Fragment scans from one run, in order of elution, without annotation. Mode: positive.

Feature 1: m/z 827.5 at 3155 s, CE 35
<peaks>
    331.3 = 46
    519.3 = 1000
    520.4 = 61
    549.4 = 814
</peaks>

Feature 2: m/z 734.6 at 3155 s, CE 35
<peaks>
    570.5 = 81
    571.6 = 161
    572.4 = 1000
</peaks>

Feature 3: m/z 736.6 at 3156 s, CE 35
<peaks>
    554.5 = 45
    572.4 = 325
    573.5 = 905
    574.6 = 1000
    623.5 = 40
    717.5 = 52
    718.6 = 40
</peaks>

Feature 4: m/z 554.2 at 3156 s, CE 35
<peaks>
    327.3 = 240
    355.1 = 144
    371.0 = 1000
    465.3 = 183
    495.3 = 139
    509.1 = 272
    518.9 = 139
    535.5 = 418
    536.5 = 857
    537.3 = 899
</peaks>

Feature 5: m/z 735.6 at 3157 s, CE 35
<peaks>
    554.5 = 47
    555.6 = 33
    572.4 = 1000
    573.6 = 744
    622.5 = 254
    623.6 = 70
    675.6 = 39
    689.7 = 89
    716.7 = 54
    717.5 = 64
</peaks>

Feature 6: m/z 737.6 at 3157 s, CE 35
<peaks>
    554.5 = 62
    572.4 = 69
    573.5 = 76
    574.5 = 978
    575.6 = 1000
    595.5 = 147
    691.5 = 77
    705.1 = 56
    718.7 = 75
    719.5 = 68
</peaks>

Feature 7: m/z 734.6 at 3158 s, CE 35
<peaks>
    570.5 = 63
    572.3 = 1000
</peaks>

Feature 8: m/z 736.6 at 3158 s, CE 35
<peaks>
    554.6 = 32
    572.6 = 410
    573.5 = 1000
    574.5 = 941
    689.5 = 42
    717.5 = 67
</peaks>

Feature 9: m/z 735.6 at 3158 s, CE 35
<peaks>
    555.6 = 62
    572.5 = 746
    573.5 = 1000
    622.4 = 132
    623.5 = 50
    689.5 = 83
    690.8 = 30
    716.5 = 49
    717.5 = 112
</peaks>

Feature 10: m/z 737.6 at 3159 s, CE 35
<peaks>
    573.6 = 149
    574.5 = 699
    575.6 = 1000
    595.5 = 100
    607.4 = 43
    664.3 = 41
    673.6 = 44
    717.5 = 46
    718.9 = 53
    719.6 = 82
</peaks>

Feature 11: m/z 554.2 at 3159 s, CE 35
<peaks>
    287.1 = 93
    327.3 = 118
    351.3 = 116
    371.0 = 358
    479.4 = 115
    495.5 = 117
    509.3 = 303
    535.4 = 375
    536.5 = 537
    537.3 = 1000
</peaks>

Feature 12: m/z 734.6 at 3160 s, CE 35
<peaks>
    554.7 = 31
    570.4 = 107
    571.9 = 406
    572.6 = 1000
</peaks>

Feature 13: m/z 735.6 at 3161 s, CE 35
<peaks>
    491.1 = 50
    554.7 = 51
    572.5 = 749
    573.5 = 1000
    622.4 = 197
    623.5 = 77
    689.7 = 114
    690.6 = 53
    717.0 = 117
    717.8 = 78
</peaks>

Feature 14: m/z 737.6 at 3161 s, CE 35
<peaks>
    459.2 = 55
    519.1 = 37
    572.5 = 110
    573.5 = 138
    574.4 = 717
    575.5 = 1000
    595.5 = 96
    663.4 = 65
    718.5 = 36
    719.5 = 72
</peaks>

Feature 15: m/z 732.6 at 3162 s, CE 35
<peaks>
    518.5 = 34
    521.2 = 51
    552.5 = 72
    570.4 = 1000
    671.7 = 32
    672.8 = 38
    686.6 = 57
    687.4 = 33
    713.6 = 97
    714.5 = 92
</peaks>

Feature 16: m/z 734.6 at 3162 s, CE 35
<peaks>
    570.4 = 80
    571.6 = 145
    572.5 = 1000
</peaks>

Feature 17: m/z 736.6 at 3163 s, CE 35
<peaks>
    554.5 = 53
    555.6 = 49
    572.4 = 253
    573.4 = 971
    574.5 = 1000
    623.5 = 37
    689.8 = 39
    717.7 = 42
</peaks>

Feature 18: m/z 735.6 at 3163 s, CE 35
<peaks>
    555.6 = 86
    572.4 = 599
    573.4 = 1000
    622.5 = 75
    675.3 = 53
    689.1 = 54
    689.7 = 66
    690.6 = 40
    716.6 = 54
    717.6 = 78
</peaks>

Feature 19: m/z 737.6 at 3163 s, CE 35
<peaks>
    555.6 = 35
    556.7 = 37
    572.6 = 109
    574.5 = 1000
    575.4 = 760
    595.5 = 89
    663.4 = 38
    691.4 = 45
    719.6 = 74
</peaks>

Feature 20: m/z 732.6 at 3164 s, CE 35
<peaks>
    521.6 = 55
    552.6 = 55
    570.4 = 1000
    686.3 = 41
    714.0 = 61
</peaks>

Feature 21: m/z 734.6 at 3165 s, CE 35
<peaks>
    554.5 = 32
    570.4 = 81
    571.8 = 309
    572.5 = 1000
</peaks>

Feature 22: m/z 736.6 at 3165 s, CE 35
<peaks>
    554.5 = 53
    572.4 = 231
    573.4 = 814
    574.5 = 1000
    717.5 = 31
    718.5 = 35
</peaks>

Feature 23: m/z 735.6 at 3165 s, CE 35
<peaks>
    555.6 = 68
    572.4 = 530
    573.4 = 1000
    591.4 = 47
    622.6 = 120
    623.6 = 75
    675.7 = 47
    689.4 = 188
    717.2 = 125
    735.7 = 47
</peaks>

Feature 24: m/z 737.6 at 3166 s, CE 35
<peaks>
    555.8 = 30
    572.3 = 73
    573.6 = 181
    574.4 = 761
    575.4 = 1000
    595.5 = 50
    607.1 = 49
    690.6 = 38
    718.6 = 35
    719.8 = 63
</peaks>

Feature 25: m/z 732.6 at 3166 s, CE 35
<peaks>
    521.4 = 40
    552.6 = 50
    570.4 = 1000
    713.6 = 89
</peaks>

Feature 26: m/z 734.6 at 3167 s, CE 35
<peaks>
    570.5 = 59
    572.4 = 1000
</peaks>

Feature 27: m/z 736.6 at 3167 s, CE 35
<peaks>
    554.6 = 82
    555.5 = 36
    571.9 = 97
    572.7 = 297
    573.5 = 983
    574.5 = 1000
    717.8 = 39
</peaks>

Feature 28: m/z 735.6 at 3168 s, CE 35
<peaks>
    521.4 = 35
    555.5 = 74
    572.5 = 781
    573.4 = 1000
    622.6 = 82
    623.5 = 96
    676.6 = 36
    689.5 = 194
    716.6 = 74
    717.5 = 148
</peaks>

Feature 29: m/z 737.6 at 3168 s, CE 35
<peaks>
    554.8 = 45
    555.7 = 54
    572.9 = 61
    573.8 = 215
    574.7 = 865
    575.5 = 1000
    595.7 = 43
    607.5 = 42
    673.5 = 47
    719.4 = 91
</peaks>

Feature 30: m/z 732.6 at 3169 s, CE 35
<peaks>
    521.5 = 67
    552.6 = 43
    570.5 = 1000
    686.5 = 35
    714.5 = 50
</peaks>

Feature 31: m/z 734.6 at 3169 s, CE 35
<peaks>
    570.5 = 52
    572.4 = 1000
</peaks>

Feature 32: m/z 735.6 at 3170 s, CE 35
<peaks>
    555.6 = 31
    572.4 = 449
    573.4 = 1000
    622.7 = 34
    689.6 = 116
    716.5 = 40
    717.6 = 53
</peaks>

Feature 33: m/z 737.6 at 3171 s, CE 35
<peaks>
    537.5 = 45
    572.4 = 38
    573.9 = 212
    574.5 = 542
    575.6 = 1000
    719.4 = 73
</peaks>

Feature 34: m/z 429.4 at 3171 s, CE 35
<peaks>
    163.1 = 216
    165.1 = 1000
    175.2 = 97
    191.1 = 63
    201.3 = 61
    205.2 = 232
    219.2 = 94
    401.5 = 166
    409.4 = 80
    411.4 = 182
</peaks>

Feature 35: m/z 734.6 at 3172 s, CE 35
<peaks>
    570.5 = 60
    572.3 = 1000
</peaks>

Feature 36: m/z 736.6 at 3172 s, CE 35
<peaks>
    554.5 = 46
    555.7 = 31
    572.3 = 186
    573.5 = 879
    574.4 = 1000
</peaks>

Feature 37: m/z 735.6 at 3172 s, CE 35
<peaks>
    479.5 = 31
    554.7 = 38
    571.8 = 94
    572.6 = 488
    573.5 = 1000
    622.6 = 42
    623.5 = 47
    689.5 = 121
    717.5 = 90
</peaks>

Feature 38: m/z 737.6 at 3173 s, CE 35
<peaks>
    555.6 = 40
    557.1 = 44
    572.4 = 81
    573.6 = 176
    574.5 = 790
    575.5 = 1000
    663.4 = 37
    673.8 = 37
    719.0 = 65
    719.8 = 43
</peaks>

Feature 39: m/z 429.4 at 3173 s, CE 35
<peaks>
    163.1 = 214
    165.1 = 1000
    175.1 = 88
    177.1 = 53
    191.1 = 83
    201.2 = 59
    205.2 = 202
    219.2 = 97
    401.4 = 180
    411.5 = 186
</peaks>

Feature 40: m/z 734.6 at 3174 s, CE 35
<peaks>
    570.5 = 68
    572.3 = 1000
</peaks>

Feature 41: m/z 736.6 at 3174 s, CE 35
<peaks>
    556.5 = 38
    572.6 = 278
    573.5 = 791
    574.5 = 1000
    717.5 = 32
    718.7 = 42
</peaks>

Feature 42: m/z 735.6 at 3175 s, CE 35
<peaks>
    491.6 = 34
    555.5 = 56
    572.5 = 961
    573.5 = 1000
    622.6 = 57
    675.6 = 71
    689.6 = 73
    690.7 = 54
    716.5 = 59
    717.5 = 57
</peaks>

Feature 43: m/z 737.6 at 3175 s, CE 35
<peaks>
    437.5 = 37
    554.5 = 34
    573.4 = 88
    574.4 = 646
    575.5 = 1000
    595.5 = 37
    663.5 = 46
    718.7 = 35
    719.5 = 43
</peaks>

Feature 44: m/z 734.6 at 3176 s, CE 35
<peaks>
    554.7 = 31
    570.5 = 88
    572.0 = 366
    572.6 = 1000
</peaks>

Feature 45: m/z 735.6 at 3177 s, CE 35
<peaks>
    554.5 = 78
    555.6 = 57
    572.4 = 931
    573.4 = 1000
    622.4 = 54
    623.7 = 42
    689.7 = 64
    716.7 = 97
    717.5 = 62
</peaks>

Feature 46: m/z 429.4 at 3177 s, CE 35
<peaks>
    149.1 = 62
    163.2 = 171
    165.1 = 1000
    175.2 = 95
    191.2 = 69
    201.2 = 67
    205.2 = 211
    219.2 = 102
    401.4 = 161
    411.4 = 166
</peaks>

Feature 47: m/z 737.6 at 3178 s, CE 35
<peaks>
    481.4 = 34
    554.7 = 49
    555.7 = 31
    572.6 = 105
    574.4 = 1000
    575.5 = 954
    663.4 = 43
    718.7 = 44
    719.5 = 72
</peaks>

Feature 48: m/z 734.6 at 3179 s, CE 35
<peaks>
    570.5 = 49
    572.3 = 1000
</peaks>

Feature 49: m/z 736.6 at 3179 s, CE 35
<peaks>
    572.3 = 218
    573.4 = 1000
    574.5 = 808
    717.6 = 47
</peaks>

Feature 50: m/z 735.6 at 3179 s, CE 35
<peaks>
    554.6 = 51
    572.3 = 1000
    573.5 = 728
    622.5 = 72
    623.5 = 32
    716.6 = 80
    717.6 = 80
</peaks>

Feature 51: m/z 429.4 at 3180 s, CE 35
<peaks>
    163.2 = 239
    165.1 = 1000
    175.2 = 92
    191.2 = 87
    201.2 = 80
    205.2 = 239
    219.2 = 117
    317.4 = 68
    401.4 = 213
    411.4 = 190
</peaks>

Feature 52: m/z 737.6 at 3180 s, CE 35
<peaks>
    572.7 = 69
    573.5 = 115
    574.6 = 664
    575.4 = 1000
    595.4 = 39
    717.6 = 56
    719.5 = 46
</peaks>

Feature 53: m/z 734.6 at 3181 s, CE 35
<peaks>
    570.5 = 70
    572.3 = 1000
</peaks>

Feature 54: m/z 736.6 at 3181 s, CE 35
<peaks>
    554.5 = 52
    556.7 = 33
    571.8 = 49
    572.6 = 399
    573.5 = 952
    574.5 = 1000
    689.6 = 43
    717.6 = 31
</peaks>

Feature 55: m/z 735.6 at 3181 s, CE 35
<peaks>
    547.5 = 38
    554.4 = 85
    555.6 = 44
    572.4 = 650
    573.4 = 1000
    622.5 = 63
    623.6 = 35
    689.5 = 49
    716.5 = 54
    717.5 = 90
</peaks>

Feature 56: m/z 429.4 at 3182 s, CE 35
<peaks>
    149.1 = 67
    163.1 = 223
    165.1 = 1000
    175.2 = 89
    177.1 = 54
    191.2 = 68
    205.2 = 173
    219.2 = 93
    401.3 = 152
    411.4 = 201
</peaks>

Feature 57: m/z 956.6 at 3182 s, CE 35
<peaks>
    599.7 = 200
    615.6 = 1000
    659.3 = 207
    660.4 = 243
    676.7 = 214
    677.4 = 214
    678.4 = 262
    910.3 = 250
    923.6 = 292
    938.2 = 513
</peaks>

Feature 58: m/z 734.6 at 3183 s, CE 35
<peaks>
    570.4 = 61
    571.7 = 174
    572.5 = 1000
</peaks>

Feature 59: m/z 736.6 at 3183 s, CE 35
<peaks>
    554.5 = 66
    555.6 = 43
    556.5 = 38
    571.8 = 46
    572.6 = 322
    573.5 = 906
    574.5 = 1000
    717.6 = 51
</peaks>

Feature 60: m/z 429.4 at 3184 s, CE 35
<peaks>
    163.1 = 211
    165.1 = 1000
    175.3 = 74
    177.2 = 53
    191.2 = 80
    205.2 = 216
    219.1 = 94
    233.3 = 52
    401.5 = 180
    411.5 = 167
</peaks>

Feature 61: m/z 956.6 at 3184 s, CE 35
<peaks>
    537.5 = 195
    597.7 = 184
    615.5 = 1000
    659.8 = 307
    660.6 = 172
    677.4 = 441
    678.4 = 226
    867.9 = 171
    923.2 = 206
    937.9 = 282
</peaks>

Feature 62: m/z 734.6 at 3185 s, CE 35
<peaks>
    570.4 = 82
    571.6 = 141
    572.5 = 1000
</peaks>

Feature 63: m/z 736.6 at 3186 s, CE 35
<peaks>
    554.6 = 37
    555.6 = 42
    556.6 = 39
    572.4 = 254
    573.5 = 917
    574.6 = 1000
    717.5 = 58
</peaks>

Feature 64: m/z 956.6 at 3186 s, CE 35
<peaks>
    614.8 = 356
    615.7 = 1000
    633.9 = 211
    660.5 = 159
    699.6 = 167
    741.6 = 175
    896.6 = 253
    910.7 = 315
    924.3 = 181
    937.6 = 391
</peaks>

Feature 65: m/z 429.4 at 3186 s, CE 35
<peaks>
    149.1 = 56
    163.2 = 202
    165.1 = 1000
    175.1 = 75
    191.2 = 67
    201.2 = 63
    205.1 = 192
    219.2 = 105
    401.4 = 164
    411.4 = 209
</peaks>

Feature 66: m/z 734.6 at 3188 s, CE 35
<peaks>
    570.5 = 69
    572.3 = 1000
</peaks>

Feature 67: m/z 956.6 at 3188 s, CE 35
<peaks>
    597.5 = 136
    615.5 = 1000
    673.7 = 115
    675.4 = 131
    759.3 = 139
    797.8 = 180
    871.2 = 120
    897.8 = 186
    908.6 = 130
    938.0 = 242
</peaks>

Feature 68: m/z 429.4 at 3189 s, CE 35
<peaks>
    149.1 = 76
    163.2 = 185
    165.1 = 1000
    175.2 = 88
    189.1 = 53
    191.2 = 90
    205.2 = 224
    219.2 = 93
    401.4 = 184
    411.5 = 200
</peaks>

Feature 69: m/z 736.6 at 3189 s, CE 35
<peaks>
    554.5 = 49
    571.3 = 30
    572.7 = 363
    573.6 = 623
    574.6 = 1000
    689.6 = 30
    717.6 = 56
    718.4 = 38
</peaks>

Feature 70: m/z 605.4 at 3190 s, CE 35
<peaks>
    223.1 = 908
    225.2 = 928
    301.3 = 395
    393.3 = 1000
    421.4 = 457
    435.4 = 525
    513.5 = 302
    547.5 = 376
    583.4 = 326
    585.5 = 821
</peaks>

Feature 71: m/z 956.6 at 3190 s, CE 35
<peaks>
    597.6 = 260
    615.4 = 1000
    659.3 = 143
    677.3 = 178
    865.6 = 125
    895.3 = 205
    911.8 = 152
    923.4 = 136
    937.4 = 123
    938.3 = 159
</peaks>

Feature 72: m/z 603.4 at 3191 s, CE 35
<peaks>
    223.1 = 1000
    225.2 = 283
    391.4 = 375
    393.4 = 470
    421.4 = 340
    433.4 = 300
    511.4 = 351
    547.6 = 290
    583.5 = 724
    585.6 = 488
</peaks>

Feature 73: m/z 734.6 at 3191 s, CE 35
<peaks>
    515.3 = 31
    554.5 = 60
    570.4 = 44
    571.9 = 614
    572.5 = 1000
    621.5 = 412
    622.6 = 186
    689.7 = 39
    715.4 = 77
    716.5 = 67
</peaks>

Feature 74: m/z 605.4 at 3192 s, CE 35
<peaks>
    223.1 = 677
    225.2 = 1000
    301.3 = 334
    391.3 = 429
    393.4 = 703
    421.4 = 635
    435.4 = 445
    547.3 = 364
    583.5 = 302
    585.5 = 830
</peaks>

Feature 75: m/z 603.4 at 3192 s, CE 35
<peaks>
    223.1 = 1000
    225.2 = 271
    391.4 = 409
    393.3 = 397
    421.3 = 417
    433.4 = 348
    511.4 = 230
    547.2 = 321
    583.5 = 736
    585.7 = 408
</peaks>

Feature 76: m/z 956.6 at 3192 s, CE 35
<peaks>
    615.5 = 1000
    660.0 = 201
    677.3 = 552
    699.6 = 231
    882.2 = 301
    895.8 = 293
    897.8 = 286
    909.6 = 374
    913.6 = 201
    937.8 = 454
</peaks>

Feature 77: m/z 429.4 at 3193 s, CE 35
<peaks>
    149.1 = 56
    163.1 = 204
    165.1 = 1000
    175.2 = 84
    191.3 = 72
    201.2 = 53
    205.1 = 175
    219.3 = 77
    401.5 = 205
    411.5 = 227
</peaks>

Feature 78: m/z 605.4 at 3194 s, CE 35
<peaks>
    223.2 = 907
    225.1 = 1000
    301.3 = 417
    391.3 = 394
    393.4 = 774
    421.3 = 592
    435.3 = 442
    583.5 = 403
    585.5 = 864
    586.5 = 371
</peaks>

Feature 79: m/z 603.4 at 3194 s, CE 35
<peaks>
    223.2 = 1000
    225.3 = 358
    391.4 = 440
    393.4 = 362
    421.4 = 396
    433.3 = 397
    511.4 = 342
    547.5 = 249
    583.5 = 812
    585.6 = 327
</peaks>

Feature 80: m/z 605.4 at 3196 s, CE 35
<peaks>
    223.2 = 840
    225.2 = 1000
    301.3 = 365
    393.4 = 793
    421.3 = 536
    435.4 = 363
    513.5 = 329
    547.5 = 356
    583.4 = 351
    585.5 = 796
</peaks>

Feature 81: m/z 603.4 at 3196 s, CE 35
<peaks>
    209.2 = 254
    223.2 = 1000
    391.3 = 486
    393.3 = 433
    421.5 = 437
    433.4 = 405
    511.5 = 340
    547.4 = 385
    583.4 = 890
    585.5 = 657
</peaks>

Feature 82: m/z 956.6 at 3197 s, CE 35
<peaks>
    615.4 = 1000
    660.6 = 148
    677.3 = 162
    699.6 = 168
    817.0 = 137
    895.7 = 156
    897.7 = 179
    911.1 = 141
    937.7 = 367
    938.9 = 255
</peaks>

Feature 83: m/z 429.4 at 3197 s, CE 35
<peaks>
    163.2 = 198
    165.0 = 1000
    175.2 = 77
    177.0 = 62
    191.2 = 82
    205.2 = 199
    219.2 = 82
    317.4 = 61
    401.4 = 163
    411.4 = 268
</peaks>

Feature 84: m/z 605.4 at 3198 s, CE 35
<peaks>
    223.2 = 809
    225.2 = 1000
    301.4 = 385
    393.4 = 838
    421.5 = 425
    435.3 = 433
    513.4 = 413
    583.4 = 379
    585.5 = 849
    586.5 = 409
</peaks>

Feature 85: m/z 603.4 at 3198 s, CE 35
<peaks>
    223.1 = 1000
    225.3 = 328
    391.3 = 539
    393.4 = 401
    421.5 = 459
    433.3 = 348
    511.3 = 351
    547.5 = 383
    583.4 = 855
    585.5 = 657
</peaks>

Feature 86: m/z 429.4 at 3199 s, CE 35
<peaks>
    163.2 = 211
    165.1 = 1000
    175.2 = 89
    191.3 = 96
    201.2 = 65
    205.2 = 233
    219.2 = 101
    401.4 = 191
    409.5 = 76
    411.4 = 290
</peaks>

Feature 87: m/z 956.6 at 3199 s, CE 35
<peaks>
    597.6 = 255
    615.6 = 1000
    663.0 = 354
    677.2 = 279
    678.3 = 293
    699.4 = 245
    869.1 = 169
    897.8 = 232
    937.6 = 504
    938.6 = 545
</peaks>

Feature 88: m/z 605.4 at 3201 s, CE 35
<peaks>
    223.2 = 431
    225.2 = 934
    393.4 = 785
    421.4 = 488
    435.4 = 354
    513.4 = 249
    584.6 = 316
    585.5 = 1000
    586.6 = 294
    587.6 = 256
</peaks>

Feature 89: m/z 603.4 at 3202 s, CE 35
<peaks>
    223.2 = 1000
    225.2 = 328
    391.5 = 391
    393.3 = 392
    421.4 = 331
    433.4 = 308
    511.4 = 427
    547.4 = 429
    583.4 = 874
    585.5 = 750
</peaks>

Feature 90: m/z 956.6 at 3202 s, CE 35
<peaks>
    597.8 = 458
    615.2 = 1000
    645.5 = 381
    673.6 = 460
    678.2 = 377
    853.6 = 355
    868.0 = 495
    910.1 = 571
    937.8 = 941
    938.8 = 788
</peaks>

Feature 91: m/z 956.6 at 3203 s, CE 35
<peaks>
    615.6 = 1000
    659.4 = 441
    660.5 = 317
    699.8 = 313
    700.6 = 389
    881.5 = 353
    895.8 = 337
    911.7 = 408
    937.6 = 822
    938.6 = 521
</peaks>

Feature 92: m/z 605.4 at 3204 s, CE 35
<peaks>
    223.1 = 385
    225.2 = 818
    301.3 = 251
    393.3 = 753
    421.4 = 524
    435.4 = 260
    549.5 = 309
    584.6 = 305
    585.5 = 1000
    587.6 = 283
</peaks>

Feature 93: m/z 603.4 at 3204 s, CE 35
<peaks>
    223.1 = 1000
    225.3 = 338
    391.4 = 452
    393.4 = 443
    421.5 = 487
    433.3 = 397
    511.5 = 368
    557.5 = 374
    583.5 = 914
    585.5 = 958
</peaks>

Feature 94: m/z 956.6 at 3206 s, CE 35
<peaks>
    615.5 = 1000
    627.6 = 259
    660.4 = 331
    677.8 = 304
    699.4 = 223
    855.8 = 248
    868.7 = 273
    891.9 = 250
    896.0 = 266
    938.2 = 324
</peaks>

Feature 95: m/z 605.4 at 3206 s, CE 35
<peaks>
    223.3 = 281
    225.2 = 728
    393.5 = 638
    421.4 = 469
    435.5 = 352
    513.5 = 307
    549.5 = 277
    585.4 = 1000
    586.6 = 351
    587.5 = 365
</peaks>

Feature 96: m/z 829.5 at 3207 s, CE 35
<peaks>
    519.4 = 466
    551.3 = 439
    703.5 = 567
    741.6 = 266
    742.5 = 430
    743.5 = 473
    759.6 = 293
    782.9 = 213
    783.5 = 1000
    811.6 = 678
</peaks>

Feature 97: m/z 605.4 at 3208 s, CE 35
<peaks>
    223.3 = 324
    225.3 = 834
    393.4 = 546
    421.4 = 380
    435.4 = 332
    513.5 = 480
    549.5 = 203
    585.4 = 1000
    586.5 = 332
    587.5 = 308
</peaks>

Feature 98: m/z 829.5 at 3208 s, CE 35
<peaks>
    519.4 = 480
    551.3 = 414
    702.6 = 110
    703.5 = 522
    741.6 = 303
    742.6 = 456
    743.6 = 260
    759.6 = 305
    783.6 = 1000
    811.6 = 686
</peaks>

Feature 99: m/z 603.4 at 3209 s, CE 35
<peaks>
    223.2 = 985
    225.2 = 365
    391.2 = 519
    393.5 = 403
    419.4 = 344
    421.5 = 397
    511.3 = 805
    557.7 = 446
    583.5 = 985
    585.5 = 1000
</peaks>

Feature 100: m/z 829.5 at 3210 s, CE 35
<peaks>
    519.4 = 382
    551.4 = 324
    703.5 = 476
    741.5 = 232
    742.5 = 460
    743.5 = 409
    783.6 = 1000
    784.6 = 408
    811.6 = 551
    812.6 = 301
</peaks>

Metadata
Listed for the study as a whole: Medicago truncatula, blank sample
Acquired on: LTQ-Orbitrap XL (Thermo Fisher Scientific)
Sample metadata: cultivar: Jemalong A17; treatment: 18O-labeled; tissue: shoot
Dataset: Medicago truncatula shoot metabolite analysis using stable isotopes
